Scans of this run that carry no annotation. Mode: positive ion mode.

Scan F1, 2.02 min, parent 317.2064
strong (>30%): 172.132 317.207
medium (5-30%): 116.073 125.100 154.124 173.013 173.138 179.081 193.076 216.099 229.152 293.021 298.129 301.179 305.093 315.101 315.152 315.209

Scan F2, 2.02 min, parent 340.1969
strong (>30%): 340.196
medium (5-30%): 116.063 120.083 129.099 130.062 155.078 171.086 175.097 191.104 240.105 241.081 244.137 248.076 272.168 282.185 303.138 310.088 321.187

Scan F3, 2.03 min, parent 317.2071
strong (>30%): 172.133 317.206
medium (5-30%): 147.859 152.072 154.125 157.077 157.097 173.136 229.153 274.137 285.148 293.142 301.190 315.159
weak (<5%): 84.050 192.066 199.084 227.089

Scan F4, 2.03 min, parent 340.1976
strong (>30%): 340.195
medium (5-30%): 82.063 89.058 110.074 124.077 126.050 132.105 152.079 159.067 165.070 221.129 225.127 235.113 280.115 297.100 310.081 338.151
weak (<5%): 267.147

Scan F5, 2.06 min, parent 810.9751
strong (>30%): 138.053 170.082 188.090 608.229
medium (5-30%): 126.054 128.070 146.081 168.066 186.074 189.093 200.055 204.085 218.064 405.147 421.149 422.143 423.155 609.230

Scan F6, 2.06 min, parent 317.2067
strong (>30%): 154.120 172.131 317.205
medium (5-30%): 83.059 91.017 101.060 146.062 157.100 173.131 182.122 201.124 215.146 217.154 229.156 300.134 315.144
weak (<5%): 120.083 137.061

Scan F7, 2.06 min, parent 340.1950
strong (>30%): 340.195
medium (5-30%): 83.049 100.071 120.078 129.101 176.058 183.119 186.116 191.039 198.086 209.092 228.067 229.158 276.084 286.061 296.094 330.173 338.097

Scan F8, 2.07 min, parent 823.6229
strong (>30%): 138.052 168.066 170.080 188.093 608.224
medium (5-30%): 126.055 128.067 218.065 242.030 274.099 359.053 406.164 430.133 560.998 571.733 627.197 630.215 690.293

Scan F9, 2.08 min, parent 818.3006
strong (>30%): 126.054 128.070 138.054 170.082 188.092 608.234
medium (5-30%): 168.063 189.092 371.092 413.149 414.156 609.220 620.229 620.714 630.214 646.181 649.236 656.103

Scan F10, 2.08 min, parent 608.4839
strong (>30%): 128.070 138.053 170.080 188.092 189.095 204.087
medium (5-30%): 98.046 126.056 139.058 168.014 168.065 218.066 331.127 337.167 395.690 406.159 421.145 510.089

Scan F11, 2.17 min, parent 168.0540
strong (>30%): 168.055
medium (5-30%): 84.960 126.045 139.053 146.043 148.057
weak (<5%): 95.053 102.971 113.038 120.975 123.967 128.040 134.040 135.035 138.045 144.963 155.049 163.027

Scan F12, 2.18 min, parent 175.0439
strong (>30%): 175.044
medium (5-30%): 126.044 133.033 146.041 155.046
weak (<5%): 98.014 107.018 113.035 117.039 120.025 124.027 129.030 132.981 135.047 142.037 150.992 156.049 169.001

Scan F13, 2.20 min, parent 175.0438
strong (>30%): 175.044
medium (5-30%): 126.045 146.041 155.046
weak (<5%): 98.012 111.022 113.035 117.040 120.025 133.032 135.047 141.048 142.038 150.992 155.104 161.047

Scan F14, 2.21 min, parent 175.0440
strong (>30%): 175.044
medium (5-30%): 126.043 133.034 146.042 155.046
weak (<5%): 100.990 107.016 114.969 115.005 117.036 120.025 132.044 132.978 135.050 142.038 150.991 163.026 169.000

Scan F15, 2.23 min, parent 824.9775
strong (>30%): 128.070 170.080 188.092 608.229
medium (5-30%): 126.053 138.055 146.079 150.057 168.066 171.085 204.086 210.076 218.066 405.149 421.148 609.234 650.255 651.233

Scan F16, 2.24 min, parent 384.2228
strong (>30%): 384.225
medium (5-30%): 163.081 164.082 183.084 191.103 219.121 223.110 224.131 244.096 251.120 253.094 253.126 260.044 265.074 286.109 320.197 322.165 373.163

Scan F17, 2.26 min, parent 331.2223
strong (>30%): 186.148 275.110 331.222
medium (5-30%): 86.093 101.062 103.037 104.042 116.071 120.079 187.156 191.088 201.119 249.162 266.131 273.093 287.110 315.085 329.164

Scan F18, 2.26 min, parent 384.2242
strong (>30%): 384.220
medium (5-30%): 89.061 103.039 144.064 165.065 220.087 228.103 229.152 237.125 296.155 299.161 320.108 326.030 336.115 352.659 363.157 365.128 382.156

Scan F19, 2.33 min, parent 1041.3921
strong (>30%): 170.080 188.092
medium (5-30%): 138.054 150.057 168.063 186.078 200.056 204.077 210.079 218.067 228.087 335.144 405.158 421.149 608.235 609.233 650.247 969.030

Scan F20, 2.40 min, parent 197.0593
strong (>30%): 168.054 197.057
medium (5-30%): 126.042 139.052 146.043 155.046
weak (<5%): 117.038 133.012 133.034 142.038 148.057 151.027 159.048 163.030 177.009 177.043 195.055

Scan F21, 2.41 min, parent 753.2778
strong (>30%): 399.123
medium (5-30%): 341.118 377.140 400.129
weak (<5%): 144.065 215.141 342.119 378.150 393.112 401.125 403.214 441.208 504.080 753.286

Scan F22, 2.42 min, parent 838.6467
strong (>30%): 150.058 170.080 188.091 835.432
medium (5-30%): 126.054 128.070 168.066 184.093 189.092 200.988 204.081 210.076 218.064 387.132 463.148 609.239 632.235 650.242

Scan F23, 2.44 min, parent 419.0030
strong (>30%): 419.005
medium (5-30%): 86.095 116.071 127.036 136.076 163.011 183.116 187.071 201.125 217.121 240.027 240.980 259.106 270.141 328.979 355.710 362.178 384.194

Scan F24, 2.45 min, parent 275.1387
strong (>30%): 275.136
medium (5-30%): 84.043 102.035 108.047 116.067 132.077 142.938 149.106 150.114 157.018 170.062 184.068 191.057 210.125 211.105 214.146 217.131 258.063

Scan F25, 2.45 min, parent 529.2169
strong (>30%): 251.093 529.213
medium (5-30%): 129.105 155.071 170.061 171.029 187.106 202.047 214.084 215.138 252.095 310.169 412.105 437.238 451.214 472.141 482.711 527.225

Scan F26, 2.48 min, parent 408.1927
strong (>30%): 349.184 408.192
medium (5-30%): 350.186

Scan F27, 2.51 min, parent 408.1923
strong (>30%): 349.184 408.193
medium (5-30%): 350.187

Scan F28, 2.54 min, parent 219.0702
strong (>30%): 219.070
medium (5-30%): 139.052 146.040 155.046 161.065 168.054 181.061 190.067
weak (<5%): 126.044 133.032 148.058 152.058 159.049 163.031 177.057 191.070 196.067 207.054

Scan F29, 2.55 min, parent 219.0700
strong (>30%): 219.070
medium (5-30%): 146.041 161.064 168.055 181.061 190.067
weak (<5%): 117.041 120.023 126.045 139.052 148.057 152.059 155.046 159.050 169.056 177.042 191.071 196.064

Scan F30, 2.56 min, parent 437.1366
strong (>30%): 437.135
medium (5-30%): 379.127 435.221
weak (<5%): 120.081 177.046 195.055 207.055 221.073 233.069 247.085 251.079 265.093 277.095 291.118 379.197 380.132 393.145 435.154

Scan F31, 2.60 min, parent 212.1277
strong (>30%): 124.074 212.129
medium (5-30%): 125.079 126.093 138.090 149.022 166.122 176.104 194.117
weak (<5%): 87.043 96.080 139.091 140.109 166.060 168.071 183.093 195.102 206.934

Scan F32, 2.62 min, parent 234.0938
strong (>30%): 234.094
medium (5-30%): 139.052 161.064 183.078 205.090
weak (<5%): 126.043 145.016 146.041 148.056 152.059 163.027 168.051 174.072 177.045 196.087 203.074 207.054 212.083

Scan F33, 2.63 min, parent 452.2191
strong (>30%): 393.210 452.219
medium (5-30%): 394.214

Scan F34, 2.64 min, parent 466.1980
strong (>30%): 407.189 466.198
medium (5-30%): 349.184 408.193
weak (<5%): 350.188 409.194

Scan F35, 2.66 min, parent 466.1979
strong (>30%): 407.189 466.198
medium (5-30%): 349.183 408.192
weak (<5%): 350.187 409.194

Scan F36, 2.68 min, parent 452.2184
strong (>30%): 393.210 452.218
medium (5-30%): 394.210
weak (<5%): 116.068 166.087 256.075 260.058 395.220 450.163 450.231

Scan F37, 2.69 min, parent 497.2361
strong (>30%): 495.243 495.297 497.235
medium (5-30%): 225.092 437.237 466.266 467.272 478.266
weak (<5%): 100.078 251.070 253.085 271.097 349.181 350.136 421.213 452.255 479.267

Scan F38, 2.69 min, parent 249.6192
strong (>30%): 155.118 161.067 163.027 225.091 227.103
medium (5-30%): 119.048 120.056 174.077 183.076 189.044 197.127 205.086 207.053 226.094 229.201 233.074 240.137 248.118

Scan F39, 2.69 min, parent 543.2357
strong (>30%): 497.228 541.281
medium (5-30%): 171.113 183.109 187.100 200.139 203.099 251.083 277.096 279.134 305.154 315.125 365.150 428.199 498.228 499.237 524.194 540.268

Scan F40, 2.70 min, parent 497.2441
strong (>30%): 495.242
medium (5-30%): 437.236
weak (<5%): 438.240 497.247

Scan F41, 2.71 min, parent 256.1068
strong (>30%): 256.108
medium (5-30%): 139.052 161.064 168.055 174.073 183.077 205.092 207.055 227.105
weak (<5%): 146.042 163.029 181.062 196.088 203.075 225.089 233.070 234.092 251.078

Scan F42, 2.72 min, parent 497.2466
strong (>30%): 495.242
medium (5-30%): 437.236
weak (<5%): 438.239 497.247

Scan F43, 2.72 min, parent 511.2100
strong (>30%): 509.221 511.212
medium (5-30%): 451.215
weak (<5%): 393.210 452.221

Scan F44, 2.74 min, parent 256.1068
strong (>30%): 256.107
medium (5-30%): 139.051 146.042 161.065 163.028 168.057 174.074 183.079 196.085 203.073 205.090 207.052 227.102
weak (<5%): 152.059 155.048 233.073 234.090 251.080

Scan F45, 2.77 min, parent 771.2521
strong (>30%): 103.037 285.019 487.239
medium (5-30%): 147.067 156.010 191.092 207.121 235.116 279.140 287.019 323.171 441.231 442.242 488.245 489.241
weak (<5%): 103.076 133.086 163.095

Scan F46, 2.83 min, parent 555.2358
strong (>30%): 553.247
medium (5-30%): 437.236 495.242
weak (<5%): 496.245

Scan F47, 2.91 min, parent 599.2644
strong (>30%): 597.273
medium (5-30%): 481.263 539.268 599.272
weak (<5%): 540.271

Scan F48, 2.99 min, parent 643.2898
strong (>30%): 641.299
medium (5-30%): 525.288 583.293 584.297 643.295

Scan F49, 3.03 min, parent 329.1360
strong (>30%): 329.136
medium (5-30%): 89.059 103.037 146.041 155.047 159.049 168.054 181.063 203.076 225.089 233.070 247.102 269.116 277.094 278.122
weak (<5%): 189.046 190.070 251.079

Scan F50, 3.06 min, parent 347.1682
strong (>30%): 347.169
weak (<5%): 89.058 103.039 115.007 129.054 133.084 144.069 147.033 174.088 176.075 177.110 191.097 203.071 218.102 221.139 233.132 345.163 345.663

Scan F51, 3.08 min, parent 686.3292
strong (>30%): 627.321 686.330
medium (5-30%): 569.315 628.323
weak (<5%): 570.318 629.326 683.378

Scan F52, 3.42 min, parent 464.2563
strong (>30%): 103.038
medium (5-30%): 80.055 87.041 89.061 103.077 124.080 133.086 138.091 140.074 146.094 147.063 162.089 163.099 177.111 190.119 191.094 206.115 447.149

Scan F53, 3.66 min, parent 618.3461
strong (>30%): 89.058 103.038 133.085 191.090 540.012 615.835
medium (5-30%): 103.074 177.111 235.114 245.940 247.932 290.928 413.975 455.987 476.002 477.988 558.017 616.346

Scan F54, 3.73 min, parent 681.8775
strong (>30%): 89.058 103.039 133.084 177.113 679.397 679.898 681.878
medium (5-30%): 87.043 102.064 131.069 147.065 191.090 225.084 283.145 301.156 324.696 678.361 680.354

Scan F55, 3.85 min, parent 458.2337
strong (>30%): 395.190 395.691
medium (5-30%): 104.106 124.074 164.075 356.272 396.196 396.693 455.230 456.243 458.237
weak (<5%): 133.101 138.090 247.168 261.192 277.120 365.655 386.190

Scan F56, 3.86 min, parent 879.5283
strong (>30%): 355.263 356.266 373.272
medium (5-30%): 177.054 374.276 781.560 782.561
weak (<5%): 187.147 213.164 227.181 245.154 337.252 338.253 357.270 413.268 511.235 615.235 783.573

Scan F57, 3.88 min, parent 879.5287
strong (>30%): 355.264
medium (5-30%): 177.056 356.263 373.274 439.187 781.565 782.566
weak (<5%): 185.126 199.150 227.181 239.179 245.151 323.099 337.251 357.271 374.273 422.160 876.478

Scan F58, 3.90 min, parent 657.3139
strong (>30%): 657.313
medium (5-30%): 89.060 133.084 193.134 257.129 301.157 303.137 304.138 342.116 429.169 431.178 447.176 448.181 534.244
weak (<5%): 299.144 337.178 356.263 516.253

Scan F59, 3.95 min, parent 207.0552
strong (>30%): 179.060 207.057
medium (5-30%): 180.059 197.070
weak (<5%): 152.048 174.132 174.952 186.091

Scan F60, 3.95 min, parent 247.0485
strong (>30%): 247.050
medium (5-30%): 124.085 132.959 161.063 182.056 195.053 223.156 227.967 231.135 232.156 243.900

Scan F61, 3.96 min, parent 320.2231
strong (>30%): 320.223
medium (5-30%): 123.080 199.143 202.058 213.100 214.153 228.131 241.098 269.191 272.167 288.206 289.162 297.151 303.112 310.187
weak (<5%): 81.064 121.064 318.178

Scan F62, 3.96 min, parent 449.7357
strong (>30%): 324.650 325.152 387.193 387.695
medium (5-30%): 102.071 104.106 181.074 251.096 286.108 293.205 295.113 325.666 388.194 429.318 430.332 431.333 447.327 449.741

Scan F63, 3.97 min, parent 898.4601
strong (>30%): 519.217 591.233 839.378 898.461
medium (5-30%): 89.054 177.058 299.138 384.719 425.232 427.240 563.204 592.242 593.248 715.311 716.314 717.324 774.392 840.391

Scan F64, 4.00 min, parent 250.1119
strong (>30%): 182.048 250.112
medium (5-30%): 134.045 165.025 194.048
weak (<5%): 127.857 135.114 147.081 153.854 169.016 173.092 183.050 205.207 210.990 211.112 217.073 222.076 233.116

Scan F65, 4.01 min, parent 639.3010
strong (>30%): 301.155 429.165 639.303
medium (5-30%): 89.059 241.132 257.132 273.162 289.156 302.158 303.130 328.140 329.147 355.167 401.169 413.172 430.170 431.177 516.231

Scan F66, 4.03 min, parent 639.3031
strong (>30%): 301.153 639.303
medium (5-30%): 133.087 166.087 209.126 214.144 244.112 283.145 302.151 303.169 321.147 328.142 329.147 429.168 430.162 431.183 516.235 622.296

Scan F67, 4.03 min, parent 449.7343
strong (>30%): 325.152 387.191 447.290
medium (5-30%): 104.107 124.075 138.088 286.106 295.113 325.658 387.694 388.195 429.317 430.330 440.727 449.737
weak (<5%): 201.125 293.234 373.278

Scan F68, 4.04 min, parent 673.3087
strong (>30%): 192.102 463.171 673.310
medium (5-30%): 89.059 103.036 133.089 147.069 164.112 221.141 281.123 317.149 319.130 345.147 427.161 445.162 464.179 550.242 670.358

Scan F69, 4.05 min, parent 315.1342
strong (>30%): 315.136
medium (5-30%): 148.074 188.072 191.084 212.090 213.099 215.120 227.115 243.112 255.114 273.121 287.141 287.212 297.119
weak (<5%): 166.085 211.094 257.127 271.112

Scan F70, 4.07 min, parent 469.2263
strong (>30%): 371.259 469.223
medium (5-30%): 145.100 147.117 309.254 355.263 372.262 407.226
weak (<5%): 171.114 175.145 199.143 213.166 235.170 247.168 337.258 356.263 451.187 453.226

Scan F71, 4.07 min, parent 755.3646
strong (>30%): 268.132 280.134 301.157 343.165 403.200 568.285
medium (5-30%): 203.113 211.127 255.112 269.136 281.140 344.163 393.218 443.193 444.207 569.273 591.319 755.363

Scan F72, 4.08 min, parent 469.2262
strong (>30%): 371.259 469.226
medium (5-30%): 157.100 337.254 355.267 356.262 372.261 373.277 407.225 453.231
weak (<5%): 81.068 95.085 109.099 161.131 187.105 309.251 427.243 467.271

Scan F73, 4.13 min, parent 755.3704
strong (>30%): 268.135 301.155 343.167 755.370
medium (5-30%): 269.137 280.134 344.174 393.215 394.218 403.198 443.196 445.210 465.202 568.281 591.314 592.317 630.276 631.291

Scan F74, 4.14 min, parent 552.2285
strong (>30%): 395.226 413.233 429.230 493.190 511.202 527.196 529.215
medium (5-30%): 177.056 199.133 411.218 414.243 430.237 431.250 447.237 512.211 528.206 530.217 550.227

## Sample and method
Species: Homo sapiens
MS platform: maXis impact HD
Sample: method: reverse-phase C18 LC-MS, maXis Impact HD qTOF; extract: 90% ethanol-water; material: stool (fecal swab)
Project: American Gut Phase 1 - Metabolomics
Tags: human, stool, fecal, metabolome
Accession: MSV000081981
